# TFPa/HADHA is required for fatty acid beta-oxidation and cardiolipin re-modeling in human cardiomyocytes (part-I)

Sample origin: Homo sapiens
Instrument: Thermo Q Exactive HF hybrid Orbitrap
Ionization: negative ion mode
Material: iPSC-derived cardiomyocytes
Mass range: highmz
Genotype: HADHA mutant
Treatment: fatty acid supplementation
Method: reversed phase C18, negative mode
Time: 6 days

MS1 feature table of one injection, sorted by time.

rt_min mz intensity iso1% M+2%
4.00 1474.9613 2.6e4 71 -
4.00 1930.0118 2.5e4 107 99
4.00 1864.0011 2.4e4 64 -
4.00 1922.0278 1.8e4 94 -
4.01 1970.0275 1.7e4 - -
4.01 1912.0069 1.7e4 - -
4.01 1578.0083 3.4e4 87 83
4.01 1877.0427 2.6e4 - -
4.01 1680.0609 1.2e5 97 -
4.01 1889.0278 4.7e4 - -
4.01 1954.0643 3.9e4 108 -
4.01 1756.0968 3.8e4 87 50
4.01 1894.0393 3.7e4 86 66
4.01 1545.0410 3.6e4 72 46
4.01 1671.0731 3.1e4 48 -
4.01 1860.0480 2.6e4 - -
4.01 1950.0500 2.0e4 - -
4.01 1559.0257 1.6e4 - -
4.02 1728.0562 9.3e4 84 70
4.02 1812.0386 7.6e4 110 -
4.02 1594.0572 7.5e4 98 -
4.02 1806.0271 4.9e4 - -
4.02 1608.0444 4.7e4 - -
4.02 1823.0456 4.1e4 - -
4.02 1582.0480 2.7e4 68 41
4.02 1957.0484 2.1e4 - -
4.02 1789.7538 1.9e4 76 -
4.02 1768.4461 1.9e4 262 -
4.02 1811.0548 1.8e4 - -
4.02 1669.0496 1.0e5 55 -
4.02 1866.0423 7.8e4 106 79
4.02 1732.0891 7.5e4 91 57
4.02 1570.0579 7.4e4 99 48
4.02 1888.0254 4.6e4 - -
4.02 1767.7831 4.6e4 107 -
4.02 1851.0202 4.5e4 - -
4.02 1768.3626 4.4e4 95 55
4.02 1209.7253 4.0e4 70 31
4.02 1824.0136 2.1e4 - -
4.02 1846.0012 1.7e4 - -
